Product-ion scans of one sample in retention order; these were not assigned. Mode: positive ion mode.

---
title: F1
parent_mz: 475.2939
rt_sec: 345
mz_array: [251.0319, 252.0379, 269.0439, 307.0984, 308.1012, 309.1035, 363.1638, 364.1685]
intensity_array: [100, 13, 4, 82, 14, 3, 68, 13]

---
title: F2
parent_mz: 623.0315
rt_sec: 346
mz_array: [125.9647, 269.9231, 287.9349, 289.9314, 290.9161, 291.9265, 331.9439, 333.9395, 351.9514, 353.9482, 393.9637, 395.9591, 413.9708, 415.9658, 455.9832, 457.9781, 475.9904, 477.9854, 540.0038, 541.0040, 558.0157, 623.0317]
intensity_array: [5, 4, 5, 7, 4, 5, 13, 4, 10, 5, 22, 4, 16, 13, 19, 7, 25, 41, 100, 10, 32, 94]

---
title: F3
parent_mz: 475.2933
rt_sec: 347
mz_array: [174.9940, 229.1348, 251.0328, 252.0338, 307.0970, 308.1012, 309.1045, 325.1104, 363.1633, 364.1674, 365.1698, 419.2343]
intensity_array: [4, 9, 100, 17, 80, 23, 5, 4, 74, 19, 5, 6]

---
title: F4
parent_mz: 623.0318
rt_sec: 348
mz_array: [269.9230, 289.9315, 290.9152, 291.9270, 311.9364, 329.9476, 331.9442, 351.9512, 353.9471, 373.9572, 393.9637, 395.9603, 413.9714, 415.9666, 455.9834, 457.9805, 475.9894, 477.9859, 478.9812, 540.0038, 541.0055, 558.0153, 623.0314]
intensity_array: [4, 6, 4, 5, 4, 4, 12, 8, 5, 5, 23, 4, 13, 13, 21, 6, 22, 41, 4, 100, 9, 33, 86]

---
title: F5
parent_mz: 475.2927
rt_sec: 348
mz_array: [229.1373, 251.0319, 252.0356, 307.0979, 308.0997, 363.1642, 364.1695, 419.2224]
intensity_array: [3, 100, 15, 87, 20, 79, 19, 4]

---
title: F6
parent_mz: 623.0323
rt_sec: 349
mz_array: [125.9644, 269.9216, 287.9350, 289.9312, 291.9258, 329.9477, 331.9448, 333.9411, 351.9517, 353.9466, 393.9634, 395.9591, 413.9712, 415.9667, 455.9826, 457.9798, 475.9898, 477.9854, 540.0034, 541.0067, 558.0150, 623.0313]
intensity_array: [4, 5, 4, 7, 4, 4, 13, 4, 8, 5, 23, 4, 14, 15, 19, 7, 22, 38, 100, 11, 32, 77]

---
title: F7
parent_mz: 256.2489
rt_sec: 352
mz_array: [88.0428, 102.0600, 158.1281, 256.2502]
intensity_array: [10, 10, 5, 100]

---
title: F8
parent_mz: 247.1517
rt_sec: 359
mz_array: [98.0283, 107.0298, 120.0535, 124.0599, 125.0479, 148.0637, 149.0558, 154.0500, 165.0954]
intensity_array: [16, 6, 32, 100, 6, 26, 6, 39, 5]

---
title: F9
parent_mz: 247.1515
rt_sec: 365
mz_array: [65.9984, 98.0295, 103.0237, 107.0332, 120.0524, 124.0596, 125.0634, 148.0627, 153.0423, 154.0482, 165.0910, 172.0913]
intensity_array: [5, 11, 5, 9, 24, 100, 8, 17, 5, 13, 10, 6]

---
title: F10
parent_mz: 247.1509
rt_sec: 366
mz_array: [65.9975, 98.0308, 107.0331, 120.0527, 124.0601, 125.0644, 148.0626, 154.0499, 165.0883, 172.0917]
intensity_array: [5, 6, 11, 16, 100, 7, 18, 16, 7, 6]

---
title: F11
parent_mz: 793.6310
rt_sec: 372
mz_array: [80.9848, 150.0623, 164.0795, 171.0427, 179.1039, 206.1369, 221.1569, 222.1620, 236.1469, 250.1633, 251.1653, 266.1581, 272.9641, 283.0064, 362.2945, 406.2858, 408.3015, 509.4468, 510.4507, 537.4876, 739.4457, 791.3964]
intensity_array: [11, 10, 6, 16, 5, 6, 53, 11, 19, 100, 9, 38, 6, 10, 17, 13, 14, 6, 8, 16, 17, 5]

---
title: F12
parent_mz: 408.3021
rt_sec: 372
mz_array: [80.9145, 80.9845, 93.9935, 108.0139, 109.0175, 122.0296, 126.9977, 136.0456, 137.0539, 150.0656, 151.0680, 153.0796, 164.0809, 178.0998, 192.1159, 206.0977, 206.1334, 221.1625, 248.1462, 250.1625, 251.1649, 266.1578, 267.1656]
intensity_array: [6, 26, 26, 24, 10, 5, 6, 17, 8, 28, 9, 17, 29, 24, 12, 6, 27, 7, 14, 100, 26, 26, 7]

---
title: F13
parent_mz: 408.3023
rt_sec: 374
mz_array: [80.9848, 93.9942, 94.9995, 108.0112, 112.9792, 126.9991, 136.0475, 137.0552, 150.0657, 151.0708, 152.0433, 153.0785, 164.0820, 165.0842, 169.1096, 178.0985, 179.1027, 192.1154, 206.0953, 206.1341, 207.1357, 215.1241, 220.1463, 221.1615, 248.1432, 250.1628, 251.1652, 252.1677, 266.1598]
intensity_array: [18, 17, 5, 8, 5, 4, 12, 6, 21, 7, 4, 5, 16, 5, 8, 29, 6, 10, 4, 24, 7, 4, 4, 7, 4, 100, 17, 4, 16]

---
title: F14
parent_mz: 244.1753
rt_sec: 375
mz_array: [81.0357, 93.0377, 98.0306, 107.0306, 107.0564, 120.0545, 124.0600, 131.0583, 148.0608, 154.0485, 185.0597]
intensity_array: [7, 5, 6, 6, 11, 10, 100, 5, 15, 7, 6]

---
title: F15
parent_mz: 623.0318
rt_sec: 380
mz_array: [269.9216, 287.9358, 289.9305, 290.9145, 291.9246, 311.9369, 329.9478, 331.9447, 351.9517, 353.9479, 393.9636, 395.9609, 413.9711, 415.9669, 455.9830, 457.9789, 475.9899, 477.9849, 478.9785, 540.0038, 541.0057, 558.0151, 623.0309]
intensity_array: [5, 4, 7, 5, 4, 4, 4, 12, 9, 5, 21, 5, 14, 16, 18, 5, 24, 41, 4, 100, 9, 32, 88]

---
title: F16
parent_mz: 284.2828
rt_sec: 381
mz_array: [88.0412, 102.0605, 134.0686, 282.2130, 284.2822]
intensity_array: [11, 7, 5, 6, 100]

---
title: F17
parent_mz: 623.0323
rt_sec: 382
mz_array: [125.9649, 287.9365, 289.9299, 290.9155, 291.9280, 309.9412, 311.9381, 329.9481, 331.9452, 333.9408, 351.9522, 353.9485, 373.9593, 393.9640, 395.9608, 413.9705, 415.9672, 455.9834, 457.9772, 475.9894, 477.9856, 540.0040, 541.0079, 558.0146, 623.0311]
intensity_array: [5, 4, 8, 4, 5, 4, 4, 4, 14, 5, 10, 5, 5, 26, 4, 15, 14, 20, 7, 24, 40, 100, 10, 35, 96]

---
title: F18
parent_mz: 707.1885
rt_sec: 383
mz_array: [137.1053, 184.0538, 194.9829, 195.9884, 381.2959, 447.2279, 510.4510, 523.4795, 535.4667, 537.4811, 704.4644, 705.5150, 707.1876]
intensity_array: [3, 3, 24, 3, 4, 2, 4, 3, 12, 4, 3, 4, 100]

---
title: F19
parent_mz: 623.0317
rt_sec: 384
mz_array: [269.9236, 287.9359, 289.9300, 291.9264, 311.9367, 329.9475, 331.9447, 333.9397, 351.9510, 353.9459, 373.9546, 393.9635, 395.9586, 413.9690, 415.9657, 455.9828, 457.9800, 475.9906, 477.9854, 540.0043, 541.0056, 558.0156, 623.0321]
intensity_array: [5, 4, 8, 4, 4, 4, 12, 4, 10, 5, 6, 28, 4, 15, 15, 22, 7, 22, 40, 100, 11, 32, 81]

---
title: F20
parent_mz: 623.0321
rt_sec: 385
mz_array: [125.9651, 269.9240, 287.9355, 289.9312, 290.9148, 329.9479, 331.9439, 333.9409, 351.9510, 353.9454, 373.9554, 393.9638, 395.9602, 411.9747, 413.9720, 415.9653, 455.9825, 457.9787, 475.9891, 477.9850, 540.0045, 541.0052, 558.0158, 559.0173, 623.0306]
intensity_array: [4, 5, 4, 8, 4, 5, 14, 4, 10, 5, 4, 22, 4, 4, 14, 16, 20, 6, 22, 41, 100, 11, 33, 4, 89]

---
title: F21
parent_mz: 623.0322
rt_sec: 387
mz_array: [269.9232, 287.9357, 289.9298, 290.9153, 291.9270, 329.9486, 331.9446, 333.9413, 351.9521, 352.9352, 353.9479, 373.9562, 393.9635, 413.9714, 415.9668, 455.9841, 457.9789, 475.9905, 477.9855, 478.9858, 540.0043, 541.0080, 558.0149, 559.0173, 623.0311]
intensity_array: [6, 5, 8, 5, 5, 4, 14, 4, 9, 4, 5, 5, 27, 16, 14, 24, 7, 22, 39, 4, 100, 10, 35, 5, 88]

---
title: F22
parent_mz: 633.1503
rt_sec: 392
mz_array: [223.0480, 224.0462, 225.0266, 227.0253, 266.9870, 268.9801, 281.0413, 284.9980, 285.9995, 286.9996, 299.0596, 301.0436, 355.0609, 356.0637, 357.0566, 358.0619, 359.0195, 361.0169, 373.0890, 633.1504]
intensity_array: [5, 2, 2, 1, 2, 1, 3, 3, 2, 3, 3, 2, 8, 4, 7, 3, 2, 2, 3, 100]

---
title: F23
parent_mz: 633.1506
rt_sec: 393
mz_array: [73.0105, 149.0202, 223.0463, 224.0458, 225.0271, 226.0368, 227.0260, 228.0294, 266.9965, 268.9766, 281.0396, 283.0311, 284.0359, 284.9976, 285.9980, 286.9953, 287.9962, 297.0732, 298.0721, 299.0483, 300.0498, 301.0483, 302.0544, 355.0614, 356.0608, 357.0580, 358.0587, 359.0156, 360.0215, 361.0208, 371.0932, 372.0901, 373.0861, 430.0840, 431.0762, 633.1501]
intensity_array: [1, 1, 5, 2, 4, 1, 2, 1, 1, 1, 1, 1, 1, 3, 2, 4, 1, 1, 1, 5, 3, 5, 1, 4, 5, 9, 2, 1, 1, 3, 1, 1, 1, 1, 2, 100]

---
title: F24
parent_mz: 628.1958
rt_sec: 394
mz_array: [73.0119, 91.0248, 149.0211, 167.0317, 223.0465, 224.0491, 225.0278, 226.0275, 239.0814, 266.9848, 267.9832, 268.9669, 281.0402, 282.0364, 284.9977, 285.9966, 286.9947, 297.0715, 299.0490, 300.0491, 301.0487, 303.0086, 341.0063, 355.0609, 356.0624, 357.0621, 358.0614, 359.0205, 360.0229, 361.0163, 371.0917, 372.0953, 373.0870, 429.0847, 430.0896, 625.0358]
intensity_array: [9, 4, 7, 8, 54, 12, 35, 6, 4, 13, 4, 6, 13, 4, 46, 14, 6, 6, 53, 20, 11, 7, 10, 100, 42, 20, 7, 28, 11, 4, 17, 6, 5, 11, 4, 4]

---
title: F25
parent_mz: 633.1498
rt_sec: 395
mz_array: [73.0130, 91.0294, 167.0334, 223.0465, 224.0510, 225.0372, 226.0262, 227.0235, 266.9902, 267.9870, 268.9831, 282.0376, 283.0350, 284.9973, 285.9981, 286.9939, 287.9987, 298.0689, 299.0487, 300.0526, 301.0499, 355.0606, 356.0606, 357.0591, 358.0595, 359.0206, 359.0564, 360.0231, 361.0184, 371.0950, 372.0945, 373.0902, 374.0891, 375.0695, 431.0787, 633.1501]
intensity_array: [1, 1, 1, 6, 2, 3, 2, 1, 1, 2, 1, 2, 2, 3, 3, 3, 2, 1, 5, 4, 6, 7, 4, 10, 4, 1, 1, 2, 3, 1, 2, 2, 1, 1, 1, 100]

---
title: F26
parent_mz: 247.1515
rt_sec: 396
mz_array: [70.0300, 83.0255, 98.0294, 103.0262, 107.0314, 120.0542, 124.0600, 125.0618, 148.0624, 154.0503, 189.0919]
intensity_array: [5, 5, 8, 5, 9, 12, 100, 7, 23, 12, 6]

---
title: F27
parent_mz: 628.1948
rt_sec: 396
mz_array: [73.0114, 91.0255, 149.0214, 167.0325, 207.0125, 223.0463, 224.0470, 225.0264, 226.0283, 227.0251, 266.9855, 267.9832, 281.0379, 282.0414, 284.9968, 285.9960, 286.9933, 297.0700, 299.0502, 300.0502, 301.0461, 303.0107, 341.0064, 355.0610, 356.0621, 357.0605, 359.0199, 360.0197, 361.0157, 371.0911, 372.0946, 373.0738, 383.2197, 429.0812, 430.0809, 625.0372]
intensity_array: [9, 6, 7, 8, 8, 62, 15, 36, 5, 7, 17, 6, 14, 7, 40, 12, 13, 5, 61, 20, 9, 5, 10, 100, 41, 26, 39, 13, 9, 18, 8, 8, 4, 11, 4, 8]

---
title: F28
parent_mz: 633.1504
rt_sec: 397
mz_array: [73.0109, 120.0537, 167.0313, 223.0439, 225.0257, 226.0261, 284.9984, 285.9949, 287.9926, 299.0528, 300.0494, 301.0456, 355.0624, 356.0636, 357.0583, 361.0293, 631.3892, 633.1505]
intensity_array: [11, 4, 4, 9, 8, 3, 7, 5, 3, 4, 5, 6, 5, 13, 13, 5, 4, 100]

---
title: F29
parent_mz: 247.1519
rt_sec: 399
mz_array: [98.0300, 103.0248, 107.0307, 120.0538, 121.0541, 124.0602, 125.0639, 148.0626, 153.0432, 154.0495, 165.0899, 217.1130]
intensity_array: [7, 4, 4, 15, 3, 100, 6, 27, 4, 15, 8, 4]

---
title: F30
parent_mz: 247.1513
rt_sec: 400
mz_array: [83.0263, 98.0278, 107.0315, 120.0533, 124.0601, 125.0631, 148.0625, 153.0437, 154.0511, 165.0910]
intensity_array: [3, 6, 11, 13, 100, 7, 28, 4, 6, 7]

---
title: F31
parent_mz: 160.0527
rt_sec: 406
mz_array: [115.0255, 117.0296, 120.0284, 130.0384, 131.0442, 132.0550, 142.0400, 143.0475, 160.0534]
intensity_array: [13, 19, 8, 100, 5, 12, 5, 30, 34]

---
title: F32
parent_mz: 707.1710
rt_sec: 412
mz_array: [149.0194, 194.9847, 223.0450, 224.0483, 225.0383, 227.0263, 268.9831, 284.9998, 286.0060, 286.9951, 299.0475, 300.0517, 301.0439, 355.0615, 356.0624, 357.0595, 358.0612, 359.0215, 360.0200, 361.0138, 371.0945, 373.0933, 429.0795, 430.0836, 431.0791, 447.1036, 509.4511, 510.4667, 523.4663, 535.4678, 536.4714, 537.4852, 538.4822, 704.4590, 705.4568, 707.1691]
intensity_array: [2, 17, 7, 2, 3, 2, 2, 3, 2, 4, 6, 4, 7, 8, 3, 9, 3, 5, 3, 5, 3, 2, 3, 3, 4, 2, 4, 2, 4, 4, 4, 7, 3, 4, 2, 100]

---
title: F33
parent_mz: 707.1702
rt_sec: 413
mz_array: [73.0115, 167.0332, 194.9834, 223.0467, 224.0487, 225.0254, 281.0409, 282.0406, 283.0343, 284.9991, 285.9976, 286.9962, 297.0702, 299.0500, 300.0479, 301.0501, 355.0612, 356.0623, 357.0593, 358.0609, 359.0232, 360.0224, 361.0200, 371.0939, 372.0939, 373.0867, 374.0853, 429.0828, 430.0815, 431.0799, 523.4779, 535.4636, 537.4838, 538.4916, 704.4643, 707.1704]
intensity_array: [1, 2, 4, 5, 2, 3, 2, 1, 2, 3, 2, 1, 2, 4, 2, 3, 8, 10, 9, 3, 3, 3, 4, 2, 1, 2, 1, 2, 2, 4, 1, 2, 2, 1, 1, 100]

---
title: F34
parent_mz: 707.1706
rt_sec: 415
mz_array: [73.0117, 149.0210, 167.0342, 194.9838, 207.0134, 223.0469, 224.0489, 225.0308, 226.0258, 227.0240, 268.9812, 283.0382, 284.9988, 285.9985, 286.9947, 299.0484, 300.0523, 301.0468, 341.0118, 342.0077, 355.0621, 356.0624, 357.0582, 358.0560, 359.0159, 359.0561, 360.0214, 361.0182, 371.0947, 372.0919, 373.0876, 431.0840, 509.4583, 535.4711, 537.4891, 707.1702]
intensity_array: [1, 2, 2, 5, 1, 5, 1, 2, 1, 1, 1, 2, 3, 2, 4, 5, 2, 4, 2, 1, 6, 6, 11, 3, 4, 1, 3, 5, 1, 2, 2, 3, 1, 1, 2, 100]

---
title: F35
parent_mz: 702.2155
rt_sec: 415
mz_array: [73.0119, 149.0205, 167.0326, 194.9827, 223.0468, 224.0462, 225.0273, 227.0227, 266.9878, 281.0385, 284.9978, 285.9968, 286.9893, 297.0687, 299.0496, 300.0496, 301.0456, 303.0084, 341.0085, 342.0150, 355.0610, 356.0617, 357.0601, 358.0606, 359.0205, 360.0188, 361.0195, 362.0180, 371.0910, 372.0935, 373.0867, 374.0725, 429.0842, 430.0842, 431.0770, 509.4543]
intensity_array: [12, 9, 13, 34, 46, 10, 27, 3, 8, 12, 36, 6, 4, 13, 61, 16, 9, 7, 18, 3, 100, 41, 23, 6, 53, 15, 7, 4, 18, 10, 13, 4, 26, 9, 3, 8]

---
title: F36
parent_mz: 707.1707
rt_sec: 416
mz_array: [73.0116, 167.0355, 194.9841, 223.0501, 224.0495, 225.0279, 226.0299, 227.0242, 266.9901, 281.0403, 284.9975, 285.9979, 286.9951, 299.0515, 300.0531, 301.0492, 341.0110, 343.0074, 355.0603, 356.0605, 357.0592, 358.0585, 359.0203, 360.0226, 361.0186, 371.0959, 372.0936, 373.0922, 429.0789, 431.0839, 447.1216, 523.4676, 535.4648, 537.4836, 703.4546, 707.1696]
intensity_array: [1, 2, 5, 4, 1, 4, 1, 1, 1, 1, 5, 2, 4, 6, 3, 5, 1, 2, 8, 7, 9, 2, 4, 3, 4, 1, 1, 2, 1, 2, 1, 1, 1, 4, 1, 100]

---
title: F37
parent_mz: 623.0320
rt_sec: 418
mz_array: [125.9648, 269.9230, 287.9349, 289.9316, 291.9282, 331.9453, 333.9380, 351.9521, 353.9481, 373.9548, 391.9676, 393.9643, 395.9584, 413.9707, 415.9672, 455.9829, 457.9812, 475.9895, 477.9848, 540.0045, 541.0077, 558.0151, 559.0193, 623.0314]
intensity_array: [4, 5, 4, 7, 4, 12, 4, 7, 5, 5, 4, 22, 5, 14, 13, 20, 6, 23, 39, 100, 10, 31, 4, 84]

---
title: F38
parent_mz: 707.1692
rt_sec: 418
mz_array: [95.0537, 115.0581, 194.9845, 223.0463, 225.0260, 227.0229, 299.0481, 299.2513, 300.0591, 301.0487, 355.0578, 356.0636, 357.0584, 361.0162, 431.0806, 495.2727, 510.4622, 523.4689, 535.4719, 537.4893, 551.3197, 704.4610, 705.3552, 705.4650, 707.1714]
intensity_array: [6, 5, 39, 8, 6, 4, 12, 4, 5, 7, 5, 7, 11, 8, 6, 4, 9, 12, 9, 33, 6, 7, 5, 4, 100]

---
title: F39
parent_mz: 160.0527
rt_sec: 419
mz_array: [103.0250, 105.0357, 115.0245, 117.0292, 130.0388, 131.0431, 132.0543, 142.0373, 143.0476, 160.0522]
intensity_array: [7, 5, 17, 12, 100, 10, 30, 5, 23, 20]

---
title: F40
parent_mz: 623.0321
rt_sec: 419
mz_array: [125.9656, 269.9239, 289.9319, 291.9258, 331.9445, 333.9407, 351.9516, 353.9456, 373.9571, 391.9687, 393.9627, 395.9592, 413.9713, 415.9670, 455.9823, 457.9775, 475.9901, 477.9863, 478.9849, 540.0046, 541.0054, 558.0160, 623.0317]
intensity_array: [4, 5, 6, 4, 11, 4, 10, 5, 4, 4, 22, 4, 14, 13, 22, 7, 21, 38, 4, 100, 9, 32, 95]

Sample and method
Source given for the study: Skin microbe isolates
Instrument: impact HD
Study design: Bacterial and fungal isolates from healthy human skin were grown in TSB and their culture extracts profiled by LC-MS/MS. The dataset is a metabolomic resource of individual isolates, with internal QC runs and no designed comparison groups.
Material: culture extract of skin isolate
Medium: TSB
Setting: human skin isolate
Extract: SPE HLB, 100% MeOH elution
Data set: Human Skin Microbiome Isolates
MassIVE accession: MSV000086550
